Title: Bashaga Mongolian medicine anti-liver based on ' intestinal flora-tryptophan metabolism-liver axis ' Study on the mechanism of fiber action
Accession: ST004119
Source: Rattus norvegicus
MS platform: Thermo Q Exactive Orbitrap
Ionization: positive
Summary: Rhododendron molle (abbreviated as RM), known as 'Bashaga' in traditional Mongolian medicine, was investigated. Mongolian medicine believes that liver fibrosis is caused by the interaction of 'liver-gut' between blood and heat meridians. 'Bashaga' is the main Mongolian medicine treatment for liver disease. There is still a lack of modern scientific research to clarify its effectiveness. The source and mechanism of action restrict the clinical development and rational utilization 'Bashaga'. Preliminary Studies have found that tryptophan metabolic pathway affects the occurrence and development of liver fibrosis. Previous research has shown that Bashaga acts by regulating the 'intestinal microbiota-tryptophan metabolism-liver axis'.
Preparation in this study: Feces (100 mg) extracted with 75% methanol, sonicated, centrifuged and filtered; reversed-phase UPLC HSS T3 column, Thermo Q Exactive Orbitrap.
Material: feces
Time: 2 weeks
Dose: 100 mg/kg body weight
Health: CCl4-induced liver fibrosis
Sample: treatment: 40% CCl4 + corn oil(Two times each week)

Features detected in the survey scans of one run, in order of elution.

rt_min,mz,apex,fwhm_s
8.36,399.362,7.5e5,31
8.36,149.133,7.4e5,11
8.36,343.263,7.3e5,9
8.36,119.086,6.6e5,11
8.36,191.179,6.0e5,20
8.36,679.474,5.7e5,11
8.36,395.331,5.3e5,17
8.36,121.101,5.3e5,11
8.36,145.101,5.2e5,11
8.36,465.357,4.9e5,13
8.36,716.441,4.8e5,15
8.36,383.294,4.3e5,17
8.36,213.164,4.0e5,9
8.36,261.185,3.9e5,17
8.36,407.315,3.8e5,11
8.36,377.320,3.8e5,9
8.36,305.211,3.7e5,11
8.36,247.169,3.6e5,13
8.36,217.159,3.5e5,11
8.36,131.086,3.3e5,13
8.36,177.127,3.1e5,15
8.36,495.344,3.0e5,13
8.36,165.127,2.8e5,28
8.36,489.319,2.4e5,37
8.36,329.247,2.3e5,15
8.36,111.117,2.2e5,20
8.36,516.374,2.2e5,94
8.36,181.159,2.2e5,20
8.36,389.268,2.1e5,9
8.36,191.143,2.0e5,13
8.36,463.378,1.9e5,68
8.36,191.107,1.8e5,46
8.40,295.227,1.8e6,22
8.40,317.209,1.4e6,9
8.40,480.344,8.6e5,6
8.40,179.143,6.3e5,11
8.40,258.243,4.9e5,13
8.40,528.411,4.5e5,9
8.40,265.180,3.4e5,15
8.40,427.283,2.3e5,35
8.40,195.994,2.0e5,103
8.40,403.284,1.9e5,24
8.40,285.242,1.8e5,9
8.43,429.336,7.4e5,24
8.43,608.430,6.9e5,9
8.43,482.360,3.7e5,9
8.43,418.298,2.9e5,15
8.43,130.154,1.8e5,70
8.47,484.384,7.2e5,9
8.47,377.269,4.2e5,7
8.47,267.232,3.4e5,24
8.47,552.402,3.4e5,24
8.47,398.386,3.2e5,78
8.51,441.300,1.7e6,11
8.51,455.315,1.1e6,9
8.51,396.332,9.6e5,13
8.51,440.358,9.6e5,11
8.51,468.308,9.3e5,13
8.51,315.253,8.1e5,7
8.51,471.345,5.6e5,13
8.51,221.117,4.5e5,9
8.51,161.096,2.7e5,17
8.51,413.266,1.9e5,11
8.54,341.284,1.0e6,13
8.54,335.279,9.4e5,11
8.54,291.253,5.4e5,9
8.54,312.253,4.9e5,22
8.54,313.235,4.5e5,7
8.54,352.305,4.1e5,13
8.54,197.154,3.3e5,13
8.54,369.315,2.6e5,11
8.54,269.209,2.3e5,13
8.58,464.313,2.3e6,9
8.58,245.226,2.2e6,11
8.58,355.177,1.4e6,9
8.58,439.320,1.2e6,13
8.58,469.330,6.4e5,15
8.58,396.204,5.6e5,9
8.58,329.269,3.7e5,11
8.58,353.177,2.7e5,7
8.58,195.138,2.7e5,20
8.58,502.358,2.3e5,31
8.58,211.169,2.1e5,22
8.58,430.340,2.1e5,33
8.58,221.226,2.1e5,11
8.58,183.138,2.0e5,11
8.58,169.122,2.0e5,9
8.58,153.127,1.8e5,26
8.62,314.287,6.6e5,15
8.62,322.274,4.7e5,9
8.62,424.365,4.6e5,11
8.62,385.310,4.4e5,11
8.62,586.415,4.0e5,9
8.62,453.357,3.7e5,20
8.62,132.035,2.9e5,76
8.62,367.263,2.2e5,9
8.62,108.023,1.9e5,98
8.65,311.258,2.1e6,15
8.65,481.293,7.2e5,9
8.65,493.292,6.2e5,28
